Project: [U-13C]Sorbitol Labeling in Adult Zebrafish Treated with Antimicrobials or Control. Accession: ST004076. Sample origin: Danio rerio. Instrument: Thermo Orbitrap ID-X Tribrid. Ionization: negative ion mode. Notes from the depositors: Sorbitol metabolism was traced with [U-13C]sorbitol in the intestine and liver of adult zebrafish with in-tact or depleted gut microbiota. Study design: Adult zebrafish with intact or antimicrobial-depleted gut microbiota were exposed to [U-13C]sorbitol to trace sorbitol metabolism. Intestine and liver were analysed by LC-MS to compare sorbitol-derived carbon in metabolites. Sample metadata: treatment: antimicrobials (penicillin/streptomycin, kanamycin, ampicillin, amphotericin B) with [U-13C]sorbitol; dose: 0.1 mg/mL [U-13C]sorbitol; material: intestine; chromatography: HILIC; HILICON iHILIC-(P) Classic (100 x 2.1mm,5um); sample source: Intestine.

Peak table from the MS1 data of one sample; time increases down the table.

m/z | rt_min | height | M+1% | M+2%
387.027 | 13.67 | 2.0e4 | - | -
146.966 | 13.67 | 1.8e4 | - | -
442.949 | 13.67 | 8.9e3 | - | -
143.991 | 13.67 | 6.4e3 | - | -
94.981 | 13.67 | 5.6e3 | - | -
344.958 | 13.67 | 4.0e3 | - | -
181.010 | 13.68 | 1.0e5 | - | -
360.946 | 13.68 | 6.4e4 | - | -
345.016 | 13.68 | 1.5e4 | - | -
498.871 | 13.68 | 6.6e3 | - | -
469.030 | 13.68 | 4.1e3 | - | -
82.003 | 13.68 | 3.9e3 | - | -
427.019 | 13.68 | 3.4e3 | - | -
416.867 | 13.70 | 1.9e4 | - | -
116.972 | 13.70 | 6.3e3 | - | -
173.424 | 13.70 | 5.4e3 | - | -
174.953 | 13.70 | 3.6e4 | - | -
196.934 | 13.70 | 1.0e4 | - | -
155.003 | 13.70 | 8.0e3 | - | -
156.988 | 13.70 | 6.3e3 | - | -
223.014 | 13.70 | 4.8e3 | - | -
410.988 | 13.70 | 3.6e3 | - | -
263.013 | 13.71 | 3.6e4 | 7 | -
300.924 | 13.71 | 2.3e4 | - | -
246.983 | 13.71 | 1.2e4 | - | -
224.025 | 13.71 | 9.4e3 | - | -
464.930 | 13.71 | 5.9e3 | - | -
278.989 | 13.71 | 4.6e3 | - | -
182.013 | 13.71 | 3.2e3 | - | -
127.001 | 13.72 | 2.2e4 | - | -
246.981 | 13.72 | 1.5e4 | - | -
328.985 | 13.72 | 6.7e3 | - | -
174.948 | 13.72 | 6.1e3 | - | -
116.928 | 13.72 | 3.2e3 | - | -
141.010 | 13.73 | 1.3e4 | - | -
142.996 | 13.73 | 1.2e4 | - | -
382.927 | 13.73 | 1.2e4 | - | -
279.948 | 13.73 | 5.0e3 | - | -
125.900 | 13.73 | 4.5e3 | - | -
141.071 | 13.74 | 8.1e3 | - | -
197.942 | 13.74 | 5.2e3 | - | -
141.039 | 13.74 | 4.0e3 | - | -
141.038 | 13.74 | 3.9e3 | - | -
204.970 | 13.74 | 3.6e3 | - | -
196.946 | 13.75 | 1.0e4 | - | -
278.951 | 13.75 | 4.5e3 | - | -
140.988 | 13.75 | 4.5e3 | - | -
141.078 | 13.75 | 3.6e3 | - | -
73.030 | 13.76 | 3.4e3 | - | -
123.903 | 13.77 | 4.9e3 | - | -
174.953 | 13.80 | 3.0e4 | - | -
175.962 | 13.80 | 7.8e3 | - | -
611.146 | 13.80 | 7.1e3 | 30 | -
120.039 | 13.80 | 3.6e3 | - | -
272.936 | 13.80 | 3.2e3 | - | -
305.071 | 13.82 | 1.1e4 | - | -
305.069 | 13.83 | 1.1e4 | - | -
173.424 | 13.83 | 3.7e3 | - | -
125.900 | 13.83 | 8.4e3 | - | -
130.088 | 13.83 | 4.9e3 | - | -
114.937 | 13.83 | 4.2e3 | - | -
300.926 | 13.85 | 5.0e3 | - | -
99.007 | 13.86 | 1.0e5 | - | -
174.953 | 13.86 | 2.7e4 | - | -
68.996 | 13.90 | 4.3e3 | - | -
103.041 | 13.92 | 6.2e3 | - | -
174.961 | 13.94 | 5.4e4 | - | -
174.961 | 13.95 | 5.8e4 | - | -
156.950 | 13.95 | 7.1e3 | - | -
120.038 | 13.98 | 5.6e3 | - | -
116.072 | 13.98 | 3.5e3 | - | -
96.970 | 13.99 | 2.0e4 | - | -
166.975 | 14.00 | 4.3e3 | - | -
255.235 | 14.01 | 6.5e3 | - | -
201.027 | 14.01 | 5.1e3 | - | -
78.959 | 14.03 | 6.8e4 | - | -
125.900 | 14.03 | 3.1e4 | - | -
174.952 | 14.04 | 3.0e4 | - | -
87.009 | 14.05 | 3.8e3 | - | -
174.967 | 14.06 | 5.5e3 | - | -
75.009 | 14.06 | 3.2e3 | - | -
78.959 | 14.07 | 6.2e4 | - | -
132.868 | 14.07 | 3.2e3 | - | -
202.079 | 14.09 | 2.1e4 | - | -
88.041 | 14.10 | 3.7e3 | - | -
173.424 | 14.10 | 3.2e3 | - | -
174.952 | 14.11 | 3.0e4 | - | -
123.902 | 14.12 | 8.6e4 | - | -
78.959 | 14.12 | 9.0e3 | - | -
156.950 | 14.12 | 5.8e3 | - | -
83.026 | 14.12 | 3.5e3 | - | -
125.900 | 14.13 | 3.3e4 | 2 | 7
99.007 | 14.13 | 7.4e3 | - | -
112.052 | 14.13 | 4.6e3 | - | -
118.992 | 14.14 | 6.5e3 | - | -
89.025 | 14.17 | 9.8e4 | - | -
256.949 | 14.17 | 6.8e3 | - | -
88.041 | 14.17 | 4.0e3 | - | -
116.935 | 14.17 | 3.4e3 | - | -
174.961 | 14.18 | 6.2e4 | - | -
174.953 | 14.18 | 2.8e4 | - | -
156.949 | 14.18 | 7.8e3 | - | -
78.959 | 14.20 | 5.4e4 | - | -
101.025 | 14.21 | 4.0e3 | - | -
121.031 | 14.22 | 4.4e3 | - | -
89.025 | 14.23 | 9.5e4 | 1 | -
117.020 | 14.23 | 3.9e3 | - | -
272.926 | 14.24 | 5.1e3 | - | -
159.114 | 14.25 | 3.7e3 | - | -
117.019 | 14.26 | 6.0e3 | - | -
116.934 | 14.27 | 7.7e3 | - | -
78.959 | 14.29 | 5.3e4 | - | -
174.959 | 14.30 | 6.1e4 | - | -
174.961 | 14.30 | 4.4e4 | - | -
121.029 | 14.30 | 4.5e3 | - | -
114.936 | 14.31 | 2.6e4 | - | -
182.989 | 14.33 | 8.0e4 | - | -
120.038 | 14.33 | 1.1e4 | - | -
118.993 | 14.33 | 4.6e3 | - | -
275.017 | 14.33 | 3.8e3 | - | -
99.020 | 14.33 | 3.2e3 | - | -
121.031 | 14.35 | 4.8e3 | - | -
99.008 | 14.35 | 4.1e3 | - | -
76.970 | 14.35 | 3.5e3 | - | -
147.947 | 14.35 | 3.3e3 | - | -
273.001 | 14.36 | 3.8e3 | - | -
125.900 | 14.37 | 3.2e4 | - | -
162.982 | 14.37 | 2.5e4 | - | -
117.020 | 14.37 | 5.7e3 | - | -
191.026 | 14.38 | 3.2e3 | - | -
256.961 | 14.40 | 7.6e3 | - | -
191.024 | 14.40 | 4.0e3 | - | -
191.014 | 14.40 | 3.2e3 | - | -
175.961 | 14.41 | 8.5e3 | - | -
87.009 | 14.42 | 8.5e3 | - | -
96.970 | 14.43 | 1.4e4 | - | -
112.052 | 14.43 | 4.5e3 | - | -
113.000 | 14.43 | 3.6e3 | - | -
101.025 | 14.44 | 6.0e3 | - | -
78.959 | 14.45 | 4.8e4 | - | -
174.952 | 14.45 | 3.1e4 | - | -
111.009 | 14.45 | 2.5e4 | 4 | -
121.031 | 14.45 | 4.6e3 | - | -
88.041 | 14.45 | 3.4e3 | - | -
174.953 | 14.46 | 2.3e4 | - | -
191.016 | 14.46 | 3.7e3 | - | -
119.032 | 14.46 | 3.6e3 | - | -
192.023 | 14.47 | 1.8e4 | 17 | -
118.992 | 14.47 | 5.8e3 | - | -
120.038 | 14.48 | 1.1e4 | - | -
191.025 | 14.49 | 4.0e3 | - | -
87.009 | 14.50 | 5.9e3 | - | -
123.902 | 14.51 | 9.9e4 | - | -
120.038 | 14.51 | 9.5e3 | - | -
119.032 | 14.51 | 3.6e3 | - | -
304.060 | 14.52 | 5.1e3 | 17 | -
256.949 | 14.52 | 4.0e3 | - | -
125.900 | 14.54 | 4.2e4 | - | -
78.959 | 14.55 | 6.4e3 | - | -
73.029 | 14.56 | 2.1e4 | - | -
482.961 | 14.56 | 5.7e3 | - | -
201.027 | 14.58 | 4.4e3 | - | -
78.959 | 14.59 | 5.1e4 | - | -
125.900 | 14.59 | 3.8e4 | - | -
68.996 | 14.59 | 2.9e4 | - | -
89.025 | 14.61 | 1.1e5 | - | -
73.030 | 14.61 | 1.7e4 | - | -
78.959 | 14.63 | 4.7e4 | - | -
75.009 | 14.64 | 3.8e3 | - | -
89.025 | 14.67 | 1.1e5 | - | -
87.009 | 14.67 | 4.1e3 | - | -
88.041 | 14.67 | 4.1e3 | - | -
386.034 | 14.69 | 6.0e4 | 9 | 6
283.266 | 14.70 | 4.7e3 | - | -
121.031 | 14.70 | 4.4e3 | - | -
174.969 | 14.70 | 3.4e3 | - | -
173.423 | 14.70 | 3.2e3 | - | -
155.002 | 14.71 | 8.9e4 | - | -
78.959 | 14.71 | 4.2e4 | - | -
141.013 | 14.71 | 4.4e3 | - | -
272.926 | 14.71 | 3.6e3 | - | -
125.900 | 14.72 | 3.8e4 | - | -
96.970 | 14.73 | 2.6e4 | - | -
119.037 | 14.73 | 9.6e3 | - | -
101.025 | 14.73 | 4.4e3 | - | -
176.935 | 14.73 | 4.0e3 | - | -
120.038 | 14.74 | 1.4e4 | - | -
201.027 | 14.74 | 4.8e3 | - | -
89.025 | 14.79 | 9.8e4 | 1 | -
120.038 | 14.79 | 1.0e4 | - | -
174.968 | 14.80 | 4.8e3 | - | -
78.959 | 14.80 | 3.3e3 | - | -
371.539 | 14.81 | 3.8e3 | 38 | -
124.041 | 14.81 | 3.7e3 | - | -
174.966 | 14.83 | 5.1e3 | - | -
174.952 | 14.85 | 2.5e4 | - | -
118.993 | 14.87 | 4.5e3 | - | -
343.044 | 14.87 | 3.6e3 | - | -
173.424 | 14.87 | 3.2e3 | - | -
174.946 | 14.88 | 3.8e3 | - | -
174.971 | 14.88 | 3.3e3 | - | -
78.959 | 14.89 | 4.2e4 | - | -
125.900 | 14.89 | 3.5e4 | 2 | -
119.037 | 14.90 | 1.4e4 | - | -
106.041 | 14.91 | 3.6e3 | - | -
174.952 | 14.92 | 1.8e4 | - | -
101.061 | 14.92 | 3.9e3 | - | -
89.025 | 14.93 | 1.0e5 | - | -
78.959 | 14.93 | 3.9e4 | - | -
174.969 | 14.93 | 3.6e3 | - | -
145.100 | 14.94 | 7.5e3 | - | -
120.039 | 14.94 | 7.0e3 | - | -
145.101 | 14.94 | 5.0e3 | - | -
145.102 | 14.95 | 3.4e3 | - | -
125.900 | 14.97 | 3.4e4 | - | -
112.052 | 14.98 | 6.9e3 | - | -
243.011 | 14.99 | 3.5e3 | - | -
101.025 | 15.00 | 5.2e3 | - | -
174.952 | 15.01 | 2.3e4 | - | -
141.013 | 15.01 | 4.1e3 | - | -
78.959 | 15.02 | 4.1e4 | - | -
120.038 | 15.02 | 1.4e4 | - | -
121.031 | 15.02 | 5.2e3 | - | -
99.007 | 15.03 | 6.3e3 | - | -
89.024 | 15.05 | 1.2e5 | - | -
174.952 | 15.06 | 2.2e4 | - | -
87.009 | 15.06 | 5.4e3 | - | -
141.014 | 15.06 | 4.2e3 | - | -
132.868 | 15.08 | 4.4e3 | - | -
147.030 | 15.09 | 3.8e3 | - | -
155.002 | 15.10 | 8.8e4 | - | -
99.007 | 15.11 | 3.7e3 | - | -
101.025 | 15.12 | 4.4e3 | 12 | -
125.900 | 15.13 | 4.1e4 | - | -
173.109 | 15.13 | 4.6e3 | - | -
78.959 | 15.14 | 4.2e4 | - | -
255.107 | 15.14 | 3.5e3 | - | -
248.975 | 15.14 | 3.3e3 | - | -
174.101 | 15.14 | 3.2e3 | - | -
131.083 | 15.15 | 3.5e4 | 4 | -
156.991 | 15.16 | 1.8e4 | - | -
371.050 | 15.16 | 3.6e3 | - | -
191.020 | 15.17 | 3.7e4 | 6 | -
112.052 | 15.17 | 7.0e3 | 8 | 16
88.041 | 15.17 | 4.8e3 | - | -
182.989 | 15.18 | 8.9e4 | - | -
78.959 | 15.18 | 3.5e4 | - | -
174.967 | 15.19 | 4.1e3 | - | -
117.020 | 15.19 | 4.0e3 | - | -
173.107 | 15.19 | 3.8e3 | - | -
89.025 | 15.20 | 1.1e5 | - | -
118.993 | 15.21 | 7.8e3 | - | -
78.959 | 15.22 | 3.5e4 | - | -
121.031 | 15.23 | 5.1e3 | - | -
125.900 | 15.24 | 3.8e4 | - | -
141.020 | 15.25 | 1.1e4 | - | -
156.949 | 15.25 | 5.5e3 | - | -
256.961 | 15.26 | 5.1e3 | - | -
89.024 | 15.27 | 1.1e5 | - | -
338.989 | 15.27 | 7.3e3 | - | -
125.900 | 15.28 | 3.3e4 | - | -
129.056 | 15.31 | 3.2e3 | - | -
123.902 | 15.33 | 9.8e4 | - | -
125.900 | 15.33 | 3.8e4 | - | -
120.038 | 15.34 | 1.4e4 | - | -
155.002 | 15.37 | 8.7e4 | - | -
78.959 | 15.37 | 3.7e4 | - | -
174.991 | 15.37 | 3.4e3 | - | -
89.024 | 15.38 | 1.2e5 | - | -
120.038 | 15.38 | 1.6e4 | - | -
118.993 | 15.39 | 5.8e3 | - | -
141.020 | 15.40 | 1.0e4 | - | -
111.020 | 15.41 | 3.4e3 | - | -
134.866 | 15.42 | 3.3e3 | - | -
89.024 | 15.43 | 1.2e5 | - | -
78.959 | 15.46 | 3.8e4 | - | -
118.992 | 15.46 | 1.0e4 | - | -
121.031 | 15.47 | 7.3e3 | - | -
182.989 | 15.49 | 9.1e4 | - | -
243.011 | 15.49 | 4.0e3 | - | -
174.952 | 15.50 | 1.8e4 | - | -
248.974 | 15.50 | 3.8e3 | - | -
141.020 | 15.52 | 1.1e4 | - | -
320.978 | 15.52 | 4.8e3 | - | -
89.024 | 15.53 | 1.2e5 | 1 | -
101.025 | 15.53 | 4.0e3 | - | -
174.968 | 15.53 | 3.6e3 | - | -
78.959 | 15.54 | 3.2e3 | - | -
125.900 | 15.55 | 3.6e4 | - | -
174.952 | 15.56 | 1.7e4 | - | -
548.867 | 15.56 | 9.1e3 | - | -
121.031 | 15.56 | 6.6e3 | - | -
89.024 | 15.57 | 1.2e5 | 1 | -
124.041 | 15.57 | 3.7e3 | - | -
94.981 | 15.59 | 5.2e4 | - | -
173.423 | 15.59 | 3.2e3 | - | -
120.038 | 15.62 | 1.6e4 | - | -
256.902 | 15.63 | 5.0e3 | - | -
125.900 | 15.65 | 3.7e4 | - | -
68.996 | 15.66 | 3.9e4 | - | -
117.020 | 15.66 | 4.5e3 | - | -
113.000 | 15.67 | 3.4e3 | - | -
174.961 | 15.70 | 4.8e4 | - | -
89.025 | 15.71 | 1.2e5 | 1 | -
78.959 | 15.74 | 4.1e4 | - | -
130.087 | 15.74 | 2.5e4 | - | -
103.040 | 15.74 | 2.4e4 | - | -
89.025 | 15.76 | 1.2e5 | - | -
94.981 | 15.76 | 5.3e4 | - | -
125.900 | 15.76 | 4.0e4 | - | -
174.952 | 15.76 | 1.8e4 | - | -
99.007 | 15.76 | 4.6e3 | - | -
141.013 | 15.76 | 3.3e3 | - | -
141.013 | 15.77 | 3.4e3 | - | -
141.020 | 15.79 | 1.4e4 | 4 | -
121.031 | 15.79 | 6.3e3 | - | -
156.949 | 15.79 | 5.6e3 | - | -
78.959 | 15.81 | 3.8e4 | - | -
402.995 | 15.83 | 8.5e3 | - | -
78.959 | 15.84 | 3.9e4 | - | -
579.027 | 15.84 | 3.9e4 | 17 | 5
289.009 | 15.84 | 9.0e3 | 26 | -
582.037 | 15.84 | 3.2e3 | - | -
123.902 | 15.85 | 9.6e4 | - | -
174.950 | 15.85 | 7.0e3 | - | -
125.900 | 15.86 | 3.9e4 | - | -
78.959 | 15.89 | 3.7e4 | - | -
121.031 | 15.93 | 7.1e3 | - | -
180.031 | 15.93 | 3.3e3 | - | -
123.902 | 15.95 | 9.7e4 | - | -
125.900 | 15.96 | 3.8e4 | - | -
174.952 | 15.96 | 1.4e4 | - | -
88.041 | 15.96 | 4.8e3 | - | -
120.038 | 15.97 | 1.5e4 | - | -
115.040 | 15.97 | 3.5e3 | - | -
89.024 | 15.99 | 1.2e5 | 1 | -
114.936 | 16.02 | 4.2e4 | - | -
78.959 | 16.03 | 2.6e4 | - | -
120.038 | 16.04 | 1.6e4 | - | -
78.959 | 16.05 | 3.5e4 | - | -
182.989 | 16.06 | 8.8e4 | - | -
125.900 | 16.06 | 4.0e4 | - | -
78.958 | 16.09 | 3.2e3 | - | -
114.936 | 16.10 | 4.3e4 | - | -
174.952 | 16.10 | 1.6e4 | - | -
121.031 | 16.11 | 7.4e3 | - | -
112.937 | 16.16 | 5.5e4 | - | -
114.936 | 16.16 | 4.1e4 | - | -
78.959 | 16.16 | 2.8e4 | - | -
256.903 | 16.17 | 3.2e3 | - | -
89.025 | 16.18 | 1.1e5 | - | -
125.900 | 16.20 | 3.3e4 | - | -
120.038 | 16.20 | 1.7e4 | - | -
174.952 | 16.20 | 1.6e4 | - | -
101.025 | 16.20 | 5.1e3 | - | -
147.030 | 16.20 | 3.5e3 | - | -
78.959 | 16.23 | 3.2e4 | - | -
121.031 | 16.24 | 7.4e3 | - | -
174.950 | 16.24 | 4.7e3 | - | -
174.949 | 16.25 | 4.1e3 | - | -
248.974 | 16.25 | 4.0e3 | - | -
120.038 | 16.26 | 1.9e4 | - | -
89.024 | 16.27 | 1.2e5 | - | -
99.007 | 16.27 | 8.2e3 | - | -
124.041 | 16.27 | 3.3e3 | - | -
182.989 | 16.29 | 8.5e4 | - | -
174.952 | 16.29 | 1.4e4 | - | -
117.020 | 16.31 | 3.8e3 | - | -
78.959 | 16.33 | 3.4e4 | - | -
121.031 | 16.35 | 4.7e3 | 16 | -
89.025 | 16.36 | 1.2e5 | - | -
125.900 | 16.36 | 3.7e4 | - | -
78.959 | 16.37 | 2.9e4 | - | -
123.902 | 16.39 | 8.8e4 | - | -
174.952 | 16.39 | 1.5e4 | - | -
151.043 | 16.41 | 3.6e3 | - | -
129.056 | 16.45 | 5.0e3 | - | -
78.959 | 16.46 | 3.2e4 | - | -
121.031 | 16.46 | 7.4e3 | - | -
141.020 | 16.49 | 9.4e3 | - | -
141.020 | 16.51 | 7.3e3 | - | -
88.004 | 16.51 | 3.6e3 | - | -
115.040 | 16.51 | 3.4e3 | - | -
78.959 | 16.53 | 3.1e4 | - | -
254.981 | 16.53 | 5.0e3 | - | -
174.952 | 16.55 | 1.4e4 | - | -
272.926 | 16.56 | 3.4e3 | - | -
125.900 | 16.57 | 3.7e4 | - | -
78.959 | 16.60 | 3.0e4 | - | -
121.031 | 16.60 | 6.7e3 | - | -
174.952 | 16.61 | 1.6e4 | - | -
270.007 | 16.61 | 9.1e3 | - | -
256.961 | 16.61 | 5.1e3 | - | -
123.902 | 16.62 | 1.0e5 | - | -
121.031 | 16.64 | 7.3e3 | - | -
182.989 | 16.65 | 8.1e4 | - | -
78.959 | 16.66 | 3.1e4 | - | -
120.038 | 16.66 | 1.9e4 | - | -
174.952 | 16.66 | 1.5e4 | - | -
106.041 | 16.66 | 3.2e3 | - | -
